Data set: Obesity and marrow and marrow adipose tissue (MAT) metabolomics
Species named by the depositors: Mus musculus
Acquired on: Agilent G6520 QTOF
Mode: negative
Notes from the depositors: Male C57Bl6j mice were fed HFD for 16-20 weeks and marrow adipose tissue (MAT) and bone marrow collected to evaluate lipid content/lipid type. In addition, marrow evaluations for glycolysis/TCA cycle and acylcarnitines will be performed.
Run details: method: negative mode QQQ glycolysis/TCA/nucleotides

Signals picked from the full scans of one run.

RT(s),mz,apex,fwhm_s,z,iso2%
755,417.180,8.1e2,8,-,-
756,446.233,8.2e2,8,-,-
757,195.038,1.5e3,8,-,-
757,499.279,8.1e2,10,-,-
758,180.991,1.0e3,35,-,-
758,753.380,7.8e2,33,-,-
759,155.867,9.8e2,122,-,-
759,285.101,7.7e2,70,-,-
760,505.277,1.1e3,66,-,-
760,136.932,8.7e2,12,-,-
760,328.961,8.0e2,30,-,-
761,504.283,9.9e2,10,-,-
761,391.121,8.5e2,13,-,-
761,514.279,8.4e2,14,-,-
762,317.097,1.7e3,38,-,-
762,543.287,9.5e2,17,-,-
762,673.350,8.6e2,61,-,-
763,502.260,1.6e3,71,-,-
763,263.056,1.1e3,60,-,-
763,193.054,9.9e2,19,-,-
763,541.293,9.3e2,10,-,-
763,699.353,9.2e2,31,-,-
763,230.989,8.0e2,21,-,-
764,661.374,1.1e3,234,-,-
764,209.066,1.0e3,53,-,-
764,499.276,7.9e2,25,-,-
765,270.906,1.2e3,11,-,-
766,304.065,1.7e3,257,-,-
766,458.225,1.2e3,22,-,-
766,360.145,9.4e2,10,-,-
767,517.280,1.5e3,42,1,-
767,460.234,9.3e2,18,-,-
768,276.932,9.0e2,18,-,-
768,605.342,7.9e2,22,-,-
769,330.978,1.2e3,8,-,-
769,332.920,9.2e2,64,-,-
769,343.106,7.8e2,36,-,-
770,132.870,1.3e3,103,-,-
770,360.146,1.1e3,21,-,-
770,504.278,9.8e2,4,-,-
771,433.298,1.3e3,57,-,-
771,275.056,8.7e2,32,-,-
772,346.097,1.1e3,29,-,-
772,250.042,1.1e3,16,-,-
772,177.040,1.0e3,6,-,-
772,671.340,1.0e3,10,-,-
774,462.269,1.2e3,53,-,-
774,348.876,1.2e3,110,-,-
774,516.281,1.2e3,63,-,-
774,635.355,1.1e3,8,-,-
775,330.925,1.7e3,30,-,-
775,198.956,1.3e3,87,-,-
776,256.237,1.5e3,11,-,-
776,348.094,8.4e2,65,-,-
777,753.380,7.9e2,38,-,-
777,332.923,7.7e2,8,-,-
778,663.353,1.1e3,10,1,-
778,637.340,8.7e2,20,-,-
778,419.207,8.1e2,9,-,-
779,337.902,1.2e3,103,-,-
779,446.240,1.1e3,50,-,-
779,500.259,9.3e2,30,-,-
779,128.036,8.4e2,15,-,-
779,416.148,7.8e2,9,-,-
780,257.932,1.2e3,8,-,-
780,514.288,9.6e2,27,-,-
781,270.903,1.3e3,17,-,-
781,473.262,1.2e3,51,-,-
781,374.144,8.9e2,32,-,-
781,333.107,8.6e2,15,-,-
781,291.106,8.1e2,17,-,-
782,403.001,1.7e3,13,-,-
782,530.305,1.3e3,73,-,-
782,195.034,1.3e3,24,-,-
782,445.230,1.3e3,44,-,-
782,263.060,1.1e3,15,-,-
782,545.294,9.4e2,21,-,-
782,177.040,9.0e2,14,-,-
782,460.241,7.8e2,13,-,-
783,209.067,8.3e2,17,-,-
783,169.835,8.0e2,33,-,-
784,297.824,8.1e2,24,-,-
785,119.021,1.1e3,152,-,-
785,293.893,1.0e3,85,-,-
785,172.842,9.8e2,41,-,-
785,458.223,9.7e2,4,-,-
785,156.947,8.6e2,62,-,-
785,358.160,7.8e2,14,-,-
786,396.868,1.4e3,142,-,-
786,460.229,1.0e3,20,-,-
786,505.275,8.8e2,6,-,-
786,201.805,8.7e2,46,-,-
787,445.237,1.0e3,9,-,-
787,233.062,8.9e2,12,-,-
787,252.980,8.9e2,9,-,-
787,442.871,8.0e2,40,-,-
788,253.013,1.3e3,7,-,-
788,531.294,1.3e3,27,-,-
788,505.280,1.2e3,31,-,-
788,291.099,9.0e2,13,-,-
788,417.185,8.7e2,45,-,-
788,367.888,8.2e2,36,-,-
788,416.271,8.0e2,16,-,-
788,328.022,7.8e2,22,-,-
789,389.128,1.7e3,7,-,-
789,195.035,1.2e3,43,-,-
789,230.988,9.9e2,17,-,-
790,463.266,1.3e3,8,-,-
790,511.284,7.9e2,37,-,-
791,532.309,9.3e2,16,-,-
791,499.274,8.6e2,10,-,-
791,622.322,8.5e2,11,-,-
792,402.997,1.6e3,13,-,-
792,257.929,1.4e3,64,-,-
792,360.149,9.9e2,9,-,-
792,528.281,9.0e2,41,-,-
793,198.956,1.3e3,29,-,-
794,289.097,1.1e3,11,-,-
794,407.281,9.5e2,44,-,-
795,317.096,1.6e3,9,-,-
795,431.178,1.1e3,11,-,-
795,418.229,7.8e2,12,-,-
796,270.907,1.1e3,6,-,-
796,514.284,8.6e2,21,-,-
796,403.184,8.3e2,40,-,-
797,474.250,1.1e3,9,-,-
798,288.068,1.2e3,8,-,-
798,128.035,1.2e3,69,-,-
799,504.282,1.1e3,55,-,-
799,673.344,8.3e2,14,-,-
799,474.242,8.2e2,7,-,-
803,195.908,1.0e3,29,-,-
803,778.026,1.0e3,11,-,-
804,576.035,1.3e3,12,1,-
804,766.078,1.1e3,13,-,-
804,736.039,1.0e3,13,1,44
804,578.023,1.0e3,13,-,-
804,563.039,9.8e2,9,1,-
805,330.922,1.4e3,11,-,-
805,380.977,1.1e3,92,-,-
805,330.976,1.0e3,6,-,-
805,280.985,8.8e2,33,-,-
805,598.014,8.3e2,14,-,-
805,263.061,7.8e2,8,-,-
808,257.822,1.4e3,40,-,-
808,421.231,8.2e2,12,-,-
809,291.101,7.9e2,21,-,-
809,605.341,7.8e2,19,-,-
810,208.072,8.8e2,48,-,-
812,502.257,1.5e3,8,-,-
812,119.020,1.0e3,41,-,-
813,431.185,9.7e2,14,-,-
813,500.259,7.9e2,12,-,-
815,391.125,8.4e2,25,-,-
816,330.929,1.7e3,10,-,-
816,270.898,1.2e3,9,-,-
816,445.231,1.1e3,23,-,-
817,462.269,1.2e3,25,-,-
817,753.380,8.8e2,38,1,-
817,297.030,8.5e2,11,-,-
817,281.252,8.2e2,11,-,-
818,253.015,1.6e3,15,-,-
818,272.888,1.6e3,173,-,-
818,673.353,9.4e2,10,-,-
819,367.065,1.2e3,11,-,-
819,514.287,9.8e2,19,-,-
820,460.236,1.1e3,37,-,-
820,421.226,9.5e2,40,-,-
820,445.240,8.8e2,8,-,-
820,419.216,8.4e2,15,-,-
821,293.892,1.3e3,21,-,-
821,415.180,1.2e3,93,-,-
821,516.282,9.3e2,15,-,-
822,473.267,1.2e3,16,-,-
822,219.848,8.5e2,63,-,-
822,417.189,8.3e2,8,-,-
822,528.288,7.9e2,28,-,-
822,622.327,7.7e2,20,-,-
823,505.276,9.9e2,10,-,-
823,330.085,9.8e2,45,-,-
823,543.299,9.6e2,7,-,-
823,374.144,8.4e2,31,-,-
824,531.296,1.3e3,21,-,-
824,348.877,1.2e3,13,-,-
824,505.283,1.2e3,28,-,-
824,132.871,1.1e3,26,-,-
825,233.062,8.7e2,5,-,-
826,446.235,1.0e3,12,-,-
826,419.208,9.6e2,18,-,-
826,177.039,9.5e2,42,-,-
827,333.106,9.2e2,10,-,-
828,270.909,1.2e3,19,-,-
828,474.245,1.2e3,7,-,-
830,445.236,1.1e3,15,-,-
831,317.096,1.6e3,49,-,-
831,673.341,9.2e2,11,-,-
832,505.282,1.1e3,17,-,-
832,156.946,9.7e2,66,-,-
832,325.183,7.8e2,12,-,-
833,473.258,1.2e3,14,-,-
